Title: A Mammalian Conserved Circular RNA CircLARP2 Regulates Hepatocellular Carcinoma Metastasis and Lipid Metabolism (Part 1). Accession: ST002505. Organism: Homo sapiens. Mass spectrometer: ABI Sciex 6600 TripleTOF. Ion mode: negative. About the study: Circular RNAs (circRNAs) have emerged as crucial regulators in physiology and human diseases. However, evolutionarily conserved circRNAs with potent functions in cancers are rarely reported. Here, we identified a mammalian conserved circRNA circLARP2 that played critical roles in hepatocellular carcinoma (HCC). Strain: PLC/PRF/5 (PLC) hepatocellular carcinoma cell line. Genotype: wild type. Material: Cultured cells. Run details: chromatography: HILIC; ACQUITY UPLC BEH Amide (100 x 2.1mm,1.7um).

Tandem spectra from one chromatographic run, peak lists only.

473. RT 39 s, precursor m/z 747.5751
Peak m/z  rel. int.
733.5096  7
733.4601  4
723.5086  4
722.4961  11
688.5129  4
687.5509  9
674.5224  11
674.5005  9
673.5265  100
660.5203  11
660.4228  7
659.5059  49
437.2894  4
437.2718  4
437.2424  2
436.2909  4
436.2645  2
421.9183  2
419.2758  4
371.0536  2
370.1203  2
329.2653  2
329.2474  7
328.2334  38
327.2286  45
303.2332  11
301.2130  2
285.2544  2
284.2419  4
283.2526  4
283.2360  7
283.2195  2
282.2437  2
281.2531  2
256.2459  4
192.1815  2

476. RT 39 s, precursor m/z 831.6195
Peak m/z  rel. int.
831.6207  100
816.5510  20
758.5590  25
757.5995  10
757.5879  15
757.5298  15
756.5981  5
756.5710  5
748.5072  5
747.5426  10
747.4811  5
746.5134  10
743.5754  10
743.5218  5
742.5221  99
740.1921  5
688.5756  5
688.5313  5
687.5325  67
686.5160  15
685.5223  20
685.4818  5
673.5375  5
659.5312  15
659.5131  10
480.3017  5
327.2261  10
281.2460  5
279.2278  5
267.2275  5
255.2348  10
253.2117  10
130.0649  5
129.0557  37
112.9809  5
61.9864  20

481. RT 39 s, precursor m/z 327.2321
Peak m/z  rel. int.
279.2302  100
59.0138  20

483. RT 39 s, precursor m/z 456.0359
Peak m/z  rel. int.
372.0638  6
371.0536  100
369.9068  3
353.0480  1
337.3303  3
337.2994  3
337.2245  1
337.2039  1
277.0134  5
255.2325  13
241.2248  3
241.2052  1
180.0263  1
157.1270  3
157.0055  4
93.0318  3
80.9645  1
61.9864  1

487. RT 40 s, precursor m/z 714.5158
Peak m/z  rel. int.
689.5825  1
689.5567  4
689.5087  1
689.4866  3
689.4571  1
688.5497  100
688.4760  7
688.3875  1
686.5307  1
686.3871  3
685.5406  4
663.5138  1
662.4537  1
632.4158  1
478.2990  4
478.2560  1
460.2857  3
458.8639  1
452.2838  1
452.2629  3
282.2531  3
281.2507  17
279.2278  4
269.2480  1
255.2325  5
254.2233  1
254.2166  5
253.2206  18
251.2033  1
241.2117  3
227.2034  1
227.1865  1
225.1810  1
168.0439  3
140.0122  3
61.9875  1

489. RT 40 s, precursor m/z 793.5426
Peak m/z  rel. int.
793.5474  35
763.5129  4
763.4780  7
762.5969  4
762.5775  7
762.5542  16
762.5231  22
744.5566  12
744.5145  4
743.5410  9
719.5342  4
719.5116  7
716.5033  2
714.5375  7
714.4962  9
703.4778  2
689.5899  2
689.5530  7
688.5424  81
688.4834  9
687.5140  4
686.5197  2
686.4019  4
685.5480  2
685.5223  9
645.4471  2
480.3048  2
330.2451  2
327.2261  4
303.2381  2
284.2657  2
281.2507  4
255.2303  2
253.2139  4
168.0421  2
61.9886  100

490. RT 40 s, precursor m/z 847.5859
Peak m/z  rel. int.
844.9321  3
797.6178  3
797.5662  3
794.5452  6
794.4977  3
793.5950  9
793.5316  15
793.4485  3
773.5746  12
772.5784  3
772.5472  3
770.5722  6
770.5410  6
762.5503  6
762.5076  6
746.5402  3
746.5095  3
744.5490  6
744.5068  3
743.5295  6
719.5493  3
714.5150  6
714.4887  6
689.5419  3
688.5534  15
688.5239  12
688.4871  3
254.2233  3
253.2206  3
146.9631  3
88.0004  3
87.0094  3
61.9886  100

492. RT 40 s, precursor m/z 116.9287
Peak m/z  rel. int.
116.9308  5
100.5366  1
99.9288  100
99.6229  2
83.9294  1

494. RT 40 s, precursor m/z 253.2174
Peak m/z  rel. int.
253.2205  100
171.1308  20
157.1181  60
121.0322  40
120.0264  40
96.9621  20
96.9580  40
92.0262  100
80.9594  20
79.9548  20
63.9453  20
61.9864  20

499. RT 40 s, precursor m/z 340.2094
Peak m/z  rel. int.
340.2060  8
283.2643  100
265.2487  2
256.2390  2
256.2233  2
184.0109  2
61.9897  15

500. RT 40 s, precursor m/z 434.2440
Peak m/z  rel. int.
434.2474  100
374.2405  23
340.3201  11
340.2086  11
340.1931  23
283.2666  49
256.2368  6
255.2279  11
180.0337  6
157.1199  6
146.9665  11
129.0572  11
124.0075  6
79.9573  6
61.9864  11
59.0149  11

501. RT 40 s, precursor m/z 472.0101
Peak m/z  rel. int.
435.2318  3
434.3089  6
434.2533  3
434.2298  11
374.2432  8
372.0609  6
371.0641  100
340.1879  3
283.2619  3
283.2453  3
277.0249  6
276.9992  3
255.2234  3
192.0431  3
157.1234  3
156.9984  6

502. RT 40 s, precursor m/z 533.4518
Peak m/z  rel. int.
533.4523  54
434.2328  4
383.0060  4
375.2469  4
374.2459  4
372.0582  4
371.0587  11
309.2772  4
283.2666  4
283.2548  11
281.2529  4
255.2324  100
227.1927  4
61.9875  4

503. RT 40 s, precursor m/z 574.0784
Peak m/z  rel. int.
534.4458  1
533.4652  2
533.4523  9
533.4133  2
372.0555  4
372.0365  1
371.0560  100
353.0425  1
255.2346  8

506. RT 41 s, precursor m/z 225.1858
Peak m/z  rel. int.
208.9715  3
143.1049  5
121.0260  3
112.9853  5
96.9580  5
80.9657  5
79.9561  100
68.9919  8
59.0181  3
59.0116  5

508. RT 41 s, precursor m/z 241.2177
Peak m/z  rel. int.
241.2137  100
227.1991  62
225.0207  35
198.0597  9
157.1146  17
143.0999  9
120.9642  9
113.0495  9
101.0613  9
99.0431  9
68.9977  17
61.9875  9
59.0105  9
41.9979  9

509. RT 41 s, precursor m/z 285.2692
Peak m/z  rel. int.
241.2181  100
241.1745  50
227.1948  50
225.0164  50
180.0299  50
96.9621  100
82.9501  50

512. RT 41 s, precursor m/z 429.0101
Peak m/z  rel. int.
393.2400  3
393.1814  3
375.0265  12
372.0555  9
371.0587  100
353.0346  3
311.1556  3
277.0132  9
272.0844  6
271.0701  3
255.2256  3
213.0620  3
156.9896  6
100.9343  12
93.0331  6
79.9573  3
61.9886  6
59.0127  6

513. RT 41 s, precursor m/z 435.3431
Peak m/z  rel. int.
435.3461  20
429.0859  4
429.0685  4
403.2673  4
375.2415  4
375.0319  8
371.0669  16
371.0425  12
351.0335  16
283.2666  12
256.2435  4
255.2324  100
167.0689  4
167.0145  8
158.1307  4
157.1252  65
132.9929  4
129.0556  41
78.9566  4
61.9908  12

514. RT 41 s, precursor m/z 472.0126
Peak m/z  rel. int.
436.2467  3
436.2173  3
435.3432  5
435.2816  3
435.2611  5
435.2406  5
390.2697  3
372.0609  8
371.0615  100
351.0335  3
283.2571  3
277.0226  3
255.2256  8
157.1252  10
156.9949  3
129.0540  3
116.9308  3
93.0345  3

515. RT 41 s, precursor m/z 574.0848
Peak m/z  rel. int.
472.3618  3
472.2946  2
435.3256  2
372.0609  6
371.0560  100
369.9120  2
369.8904  2
353.0346  2
93.0331  2

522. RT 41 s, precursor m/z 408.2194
Peak m/z  rel. int.
391.0086  50
256.2414  25
256.2324  75
228.2063  25
227.1971  25
180.0338  25
165.0573  50
150.0315  100
129.0541  50
124.0044  50
80.9682  25
79.9511  25
61.9930  50
59.0095  25

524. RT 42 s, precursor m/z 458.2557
Peak m/z  rel. int.
416.2859  34
416.2716  34
408.2093  17
374.0477  17
373.0510  84
315.0493  17
180.0338  100
129.0525  34
116.0679  17
100.9287  17
93.0332  17
61.9886  17
59.0138  34

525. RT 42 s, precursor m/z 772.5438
Peak m/z  rel. int.
506.3151  20
459.3004  20
374.0504  20
373.0456  20
371.0535  20
328.2385  20
327.2311  100
283.2478  20
282.2555  20
281.2554  60
180.0357  60
180.0225  20
61.9886  20

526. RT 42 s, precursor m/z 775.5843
Peak m/z  rel. int.
775.5925  46
773.5316  16
773.5082  31
772.5978  62
772.5705  62
772.5354  100
702.5016  16
701.5709  16
701.5411  31
464.2947  16
459.3034  16
328.2181  16
327.2464  16
327.2159  47
302.2064  16
283.2596  16
283.2407  31
282.2507  16
253.2139  31
146.9648  16

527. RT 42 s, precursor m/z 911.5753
Peak m/z  rel. int.
911.5758  56
776.5711  14
776.5320  14
775.5690  42
775.5377  42
775.5142  42
773.4651  14
772.5783  14
772.5237  14
772.4963  42
772.4612  14
701.5411  28
328.2283  14
327.2286  28
180.0300  100

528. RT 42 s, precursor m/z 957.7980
Peak m/z  rel. int.
911.5886  40
911.5334  40
775.5847  40
775.5455  40
775.5064  20
772.5237  20
716.5258  20
687.5582  100
687.5140  40
660.4949  20
180.0244  20

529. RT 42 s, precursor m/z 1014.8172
Peak m/z  rel. int.
1014.8178  100
957.8045  40
957.7567  40
775.5377  20
745.5461  60
744.5873  80
744.5451  80
716.5333  20
716.5107  60
687.5361  40
255.2347  40

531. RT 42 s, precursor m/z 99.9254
Peak m/z  rel. int.
99.9289  100
42.0007  50

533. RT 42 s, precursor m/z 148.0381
Peak m/z  rel. int.
148.0348  50
131.0410  100
130.0280  50
121.0292  50
102.0356  50
92.0491  100
62.9883  100
61.9864  50

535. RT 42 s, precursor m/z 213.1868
Peak m/z  rel. int.
213.1831  50
195.1243  50
169.0710  50
144.0495  100
129.0445  50
114.9323  50
113.0974  50
96.9566  50
57.0327  50

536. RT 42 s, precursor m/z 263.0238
Peak m/z  rel. int.
179.0754  7
165.0573  71
150.0349  100
122.0407  13
121.0261  27
110.9677  7
96.9566  7
80.9644  7
79.9599  13
61.9875  20

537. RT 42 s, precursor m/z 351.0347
Peak m/z  rel. int.
351.0337  100
333.2112  5
287.0752  10
286.0666  5
271.2230  5
271.0703  5
255.2302  73
236.1062  5
221.1487  5
211.0364  5
171.1345  5
171.1070  10
165.0537  10
150.0315  15
129.0525  10
96.9608  10
94.9827  10
79.9511  5
59.0127  5

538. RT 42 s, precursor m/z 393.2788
Peak m/z  rel. int.
376.0396  21
376.0233  14
375.0294  100
351.2470  7
351.2312  7
351.2101  7
351.0311  34
311.2871  7
311.1656  7
293.1854  7
283.2573  7
271.0726  7
255.2258  14
243.0680  7
217.1052  7
212.0480  7
171.1382  7
157.1217  7
96.9553  7
61.9864  7

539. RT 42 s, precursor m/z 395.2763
Peak m/z  rel. int.
393.2206  16
377.0348  33
375.0375  33
311.2946  16
292.0725  16
271.0749  16
255.2302  16
180.0281  16
157.1200  16
129.0605  16
129.0541  16
116.9263  16
96.9594  16
83.0461  16
61.9886  49
59.0149  100

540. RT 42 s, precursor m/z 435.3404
Peak m/z  rel. int.
435.3434  14
395.3914  5
395.2629  5
389.3433  5
375.2335  18
375.0403  9
375.0240  9
374.2379  5
283.2691  14
256.2392  9
255.2280  100
221.0818  5
178.9965  5
158.1237  5
157.1235  50
132.9962  5
129.0541  78
112.9824  5
78.9554  5
61.9919  5
61.9864  9
59.0117  5

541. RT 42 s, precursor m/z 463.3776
Peak m/z  rel. int.
463.3717  29
436.2527  15
435.3551  7
435.3405  22
435.2350  7
375.2417  7
375.0185  7
362.2555  7
283.2880  15
283.2620  100
281.2389  7
255.2325  74
223.0249  7
185.1564  7
157.1217  53
129.0541  29
61.9919  7
59.0181  22
59.0106  7
41.0005  7

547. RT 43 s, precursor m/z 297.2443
Peak m/z  rel. int.
253.2542  20
223.0292  20
217.0907  20
199.1629  20
195.1499  40
195.1401  40
184.0206  40
183.0136  40
179.1074  40
165.0916  20
157.1235  100
138.0638  60
132.0515  40
129.0477  20
125.0927  20
116.9355  20
96.9650  20
96.9580  20
91.9413  20

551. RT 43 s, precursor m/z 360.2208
Peak m/z  rel. int.
354.0520  10
353.3015  5
353.2223  10
353.1985  15
353.0454  100
339.1911  5
289.0761  5
289.0594  5
273.0867  10
272.0799  5
271.0703  5
255.2325  10
243.0834  5
195.0341  5
180.0357  25
180.0169  5
157.1200  5
145.0361  5
93.0373  5
93.0305  15
80.9645  5
79.9561  15
59.0117  5

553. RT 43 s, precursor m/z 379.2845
Peak m/z  rel. int.
379.2864  7
363.2430  7
362.2395  86
360.2232  7
360.2045  7
284.2680  7
283.2668  100
281.2437  7
279.2278  7
221.1508  7
199.1668  20
157.1182  13
129.0509  7
112.9839  7
96.9580  7
61.9886  7
59.0127  7
